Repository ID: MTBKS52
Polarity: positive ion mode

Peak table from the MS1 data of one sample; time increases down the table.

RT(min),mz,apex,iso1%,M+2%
11.54,563.183,2.0e0,-,-
11.55,505.257,9.0e0,-,-
11.55,160.985,3.0e0,-,-
11.56,130.970,2.0e1,-,-
11.56,279.240,1.9e1,-,-
11.56,157.084,2.0e0,-,-
11.56,663.133,2.0e0,-,-
11.57,111.522,3.3e1,-,-
11.57,137.974,9.1e0,-,-
11.58,102.128,8.1e0,-,-
11.58,355.282,5.1e0,-,-
11.58,338.298,5.1e0,-,-
11.58,114.973,7.4e0,-,-
11.59,488.260,1.6e1,-,-
11.60,142.993,1.2e1,-,-
11.60,101.012,5.1e0,-,-
11.60,254.921,4.1e0,-,-
11.60,109.018,3.0e0,-,-
11.61,156.968,4.9e0,-,-
11.61,101.508,4.3e0,-,-
11.62,479.305,2.4e1,-,-
11.62,335.171,6.1e0,-,-
11.62,291.899,3.0e0,-,-
11.63,184.988,2.8e1,-,-
11.64,141.000,2.1e1,-,-
11.64,487.259,3.6e1,-,-
11.64,100.015,1.2e1,-,-
11.64,113.015,1.0e1,-,-
11.64,247.874,4.1e0,-,-
11.65,158.004,1.2e1,-,-
11.65,159.974,9.5e0,-,-
11.66,112.520,2.0e1,-,-
11.66,100.960,6.1e0,-,-
11.67,145.959,1.2e1,-,-
11.67,505.282,5.4e0,-,-
11.68,117.961,7.0e0,-,-
11.68,111.973,6.5e0,-,-
11.69,529.253,6.1e0,-,-
11.69,469.121,4.1e0,-,-
11.69,147.977,3.0e0,-,-
11.69,168.013,3.0e0,-,-
11.71,128.955,2.7e1,-,-
11.71,101.972,5.1e0,-,-
11.72,199.992,5.1e0,-,-
11.73,579.295,2.0e1,-,-
11.73,153.137,3.0e0,-,-
11.74,110.019,3.2e1,-,-
11.74,119.960,3.0e0,-,-
11.74,288.135,2.0e0,-,-
11.74,118.974,2.0e0,-,-
11.75,130.969,2.2e1,-,-
11.75,100.965,4.1e0,-,-
11.75,111.521,3.0e1,-,-
11.76,108.960,4.1e0,-,-
11.77,101.014,1.1e1,-,-
11.78,243.891,1.7e1,-,-
11.78,158.009,1.3e1,-,-
11.79,111.523,3.3e1,-,-
11.79,115.968,2.6e1,-,-
11.79,547.358,3.4e0,-,-
11.79,366.392,3.0e0,-,-
11.79,213.902,3.0e0,-,-
11.80,130.974,1.7e1,-,-
11.80,223.993,1.2e1,-,-
11.80,111.878,3.0e0,-,-
11.80,279.234,2.5e1,-,-
11.80,597.332,9.1e0,-,-
11.81,145.958,7.8e0,-,-
11.81,616.480,7.1e0,-,-
11.81,100.960,5.8e0,-,-
11.81,650.226,2.0e0,-,-
11.82,125.969,7.1e0,-,-
11.82,101.506,5.1e0,-,-
11.83,111.983,1.3e1,-,-
11.83,573.443,5.1e0,-,-
11.83,112.644,2.0e0,-,-
11.84,113.015,1.8e1,-,-
11.85,102.092,4.1e0,-,-
11.85,306.899,3.0e0,-,-
11.86,100.013,1.7e1,-,-
11.86,496.349,1.0e1,-,-
11.86,112.956,6.0e0,-,-
11.86,101.010,8.1e0,-,-
11.86,116.980,3.0e0,-,-
11.88,528.414,2.3e1,-,-
11.88,165.995,1.2e1,-,-
11.88,140.958,7.6e0,-,-
11.89,503.369,5.1e0,-,-
11.90,112.965,1.2e1,-,-
11.90,102.514,4.1e0,-,-
11.91,183.962,3.0e0,-,-
11.91,313.912,1.0e1,-,-
11.91,522.285,9.1e0,-,-
11.91,199.986,6.1e0,-,-
11.91,482.423,3.0e0,-,-
11.92,127.971,6.1e0,-,-
11.92,507.270,4.1e0,-,-
11.93,423.341,1.9e1,-,-
11.94,110.021,3.4e1,-,-
11.94,241.893,2.2e1,-,-
11.94,411.359,1.2e1,-,-
11.94,258.889,1.0e1,-,-
11.95,445.320,3.7e1,-,-
11.95,366.329,3.6e1,-,-
11.95,338.348,3.0e0,-,-
11.95,119.958,3.0e0,-,-
11.95,442.810,2.0e0,-,-
11.96,352.308,9.1e0,-,-
11.97,336.295,3.3e1,-,-
11.97,101.508,6.1e0,-,-
11.97,499.389,3.0e0,-,-
11.97,161.975,3.0e0,-,-
11.97,186.965,3.2e1,-,-
11.97,140.996,1.9e1,-,-
11.98,459.341,1.0e1,-,-
11.99,113.970,3.5e1,-,-
11.99,410.358,3.1e1,-,-
11.99,350.339,7.1e0,-,-
12.00,440.368,3.3e1,-,-
12.00,128.958,2.5e1,-,-
12.00,424.369,2.0e1,-,-
12.00,165.991,1.3e1,-,-
12.00,158.006,1.2e1,-,-
12.00,114.017,8.1e0,-,-
12.01,130.975,1.4e1,-,-
12.01,313.235,1.3e1,-,-
12.01,437.341,1.1e1,-,-
12.01,109.023,3.0e0,-,-
12.02,397.341,6.1e0,-,-
12.02,367.327,7.1e0,-,-
12.02,114.979,4.1e0,-,-
12.02,108.969,4.1e0,-,-
12.02,104.510,2.0e0,-,-
12.03,528.410,1.3e1,-,-
12.03,433.240,9.8e0,-,-
12.03,455.302,8.1e0,-,-
12.03,278.189,5.1e0,-,-
12.04,140.957,9.1e0,-,-
12.04,178.991,6.2e0,-,-
12.04,101.008,6.1e0,-,-
12.04,109.023,3.0e0,-,-
12.05,113.965,3.6e1,-,-
12.05,393.331,1.2e1,-,-
12.06,112.520,1.9e1,-,-
12.06,291.257,1.3e1,-,-
12.06,137.970,1.0e1,-,-
12.06,455.368,9.1e0,-,-
12.06,163.992,7.0e0,-,-
12.07,182.978,2.4e1,-,-
12.07,100.014,1.2e1,-,-
12.07,101.072,9.1e0,-,-
12.07,283.904,3.0e0,-,-
12.08,241.894,2.0e1,-,-
12.08,489.353,2.0e1,-,-
12.08,503.383,4.1e0,-,-
12.09,100.512,3.5e1,-,-
12.09,178.997,9.1e0,-,-
12.09,586.466,4.1e0,-,-
12.10,117.960,1.1e1,-,-
12.10,101.514,7.9e0,-,-
12.10,185.987,3.0e0,-,-
12.11,144.992,9.1e0,-,-
12.11,397.341,7.1e0,-,-
12.11,100.960,6.1e0,-,-
12.11,428.339,3.0e0,-,-
12.12,128.953,2.3e1,-,-
12.12,423.352,1.2e1,-,-
12.12,102.016,4.1e0,-,-
12.12,467.851,3.0e0,-,-
12.12,287.248,3.0e0,-,-
12.13,112.524,1.2e1,-,-
12.13,528.414,1.2e1,-,-
12.13,572.436,1.0e1,-,-
12.13,102.508,6.1e0,-,-
12.13,114.980,4.1e0,-,-
12.13,560.452,3.0e0,-,-
12.13,111.944,2.8e0,-,-
12.13,282.916,6.0e0,-,-
12.14,275.899,6.1e0,-,-
12.15,140.996,1.7e1,-,-
12.15,356.311,2.0e0,-,-
12.16,110.020,3.7e1,-,-
12.16,445.317,2.3e1,-,-
12.16,498.400,1.6e1,-,-
12.16,117.962,1.2e1,-,-
12.16,110.523,5.4e0,-,-
12.16,109.516,3.0e0,-,-
12.16,130.003,3.0e0,-,-
12.17,393.328,1.2e1,-,-
12.17,101.509,8.1e0,-,-
12.18,141.959,2.6e1,-,-
12.18,284.925,5.1e0,-,-
12.19,396.338,1.9e1,-,-
12.19,371.290,1.7e1,-,-
12.19,424.364,1.5e1,-,-
12.19,153.974,1.2e1,-,-
12.19,245.883,9.1e0,-,-
12.19,101.078,7.1e0,-,-
12.19,484.390,1.8e1,-,-
12.19,274.859,7.1e0,-,-
